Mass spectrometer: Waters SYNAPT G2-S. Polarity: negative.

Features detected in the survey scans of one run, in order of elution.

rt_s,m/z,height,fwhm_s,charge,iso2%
630,871.441,1.4e3,26,-,-
630,905.517,1.3e3,17,-,-
630,845.433,1.3e3,10,-,-
630,869.514,1.3e3,24,-,-
630,765.414,1.3e3,6,-,-
630,505.299,1.2e3,29,-,-
630,904.518,1.1e3,8,-,-
630,856.600,1.1e3,69,-,-
631,764.519,9.5e3,4,1,-
631,726.542,9.1e3,4,1,-
631,967.535,9.0e3,46,1,-
631,871.531,8.8e3,5,1,-
631,846.436,8.6e3,6,-,-
631,831.500,8.5e3,5,1,-
631,490.356,7.6e3,6,1,-
631,794.507,7.4e3,5,1,-
631,965.519,7.1e3,8,1,-
631,716.520,7.1e3,5,1,-
631,817.499,7.0e3,6,1,-
631,738.506,6.5e3,5,1,-
631,890.462,6.5e3,6,1,-
631,983.466,6.1e3,6,-,-
631,866.461,5.8e3,6,1,41
631,807.503,5.5e3,8,1,-
631,820.518,5.4e3,5,-,-
631,593.345,5.4e3,5,1,-
631,842.462,5.4e3,5,1,-
631,847.531,5.4e3,5,-,-
631,771.515,5.2e3,5,-,-
631,796.532,5.2e3,5,1,36
631,844.478,5.2e3,4,1,23
631,934.448,5.1e3,8,1,25
631,821.522,5.1e3,7,1,-
631,848.535,4.8e3,4,-,-
631,874.464,4.7e3,6,1,-
631,740.519,4.7e3,4,1,-
631,826.467,4.6e3,5,1,-
631,907.527,4.6e3,4,1,-
631,794.565,4.6e3,5,1,-
631,756.588,4.4e3,4,-,-
631,961.470,4.4e3,6,1,-
631,873.456,4.3e3,9,-,-
631,730.573,4.3e3,4,-,-
631,869.526,4.2e3,3,-,-
631,780.589,4.2e3,4,-,-
631,959.454,4.1e3,6,1,-
631,872.451,4.1e3,6,-,-
631,714.506,4.0e3,5,-,-
631,864.442,3.9e3,6,1,-
631,907.479,3.7e3,6,1,-
631,910.451,3.5e3,7,1,-
631,899.528,3.5e3,4,1,-
631,862.431,3.4e3,6,1,-
631,899.562,3.4e3,4,1,-
631,917.533,3.4e3,6,1,-
631,580.360,3.4e3,5,-,-
631,880.507,3.4e3,8,-,-
631,867.514,3.3e3,7,-,-
631,579.330,3.2e3,5,-,-
631,816.446,3.2e3,8,1,-
631,915.519,3.2e3,6,1,-
631,893.535,3.1e3,10,1,-
631,673.340,3.0e3,6,1,-
631,777.556,2.9e3,5,-,-
631,865.506,2.9e3,6,1,-
631,789.510,2.9e3,7,-,-
631,634.335,2.8e3,8,1,-
631,770.567,2.6e3,9,1,-
631,650.366,2.5e3,8,1,-
631,838.431,2.5e3,6,1,-
631,784.513,2.4e3,6,-,-
631,676.345,2.4e3,16,-,-
631,783.517,2.4e3,5,-,-
631,770.502,2.4e3,6,-,-
631,830.496,2.4e3,6,-,-
631,891.524,2.4e3,11,1,-
631,721.498,2.4e3,5,-,-
631,494.325,2.3e3,5,-,-
631,877.544,2.3e3,7,1,-
631,744.407,2.3e3,6,-,-
631,786.525,2.3e3,6,-,-
631,753.418,2.2e3,5,-,-
631,814.432,2.2e3,7,-,-
631,600.202,2.2e3,8,-,-
631,840.445,2.1e3,5,1,-
631,648.350,2.1e3,6,-,-
631,929.499,2.0e3,10,1,-
631,851.527,2.0e3,4,-,-
631,733.499,1.9e3,6,-,-
631,732.372,1.9e3,5,-,-
631,849.513,1.9e3,9,-,-
631,868.579,1.9e3,6,-,-
631,893.497,1.8e3,10,1,83
631,662.330,1.8e3,7,-,-
631,718.392,1.8e3,7,-,-
631,869.554,1.7e3,8,-,-
631,889.495,1.7e3,11,-,-
631,896.496,1.7e3,4,-,-
631,774.415,1.7e3,9,-,-
631,903.486,1.7e3,12,-,-
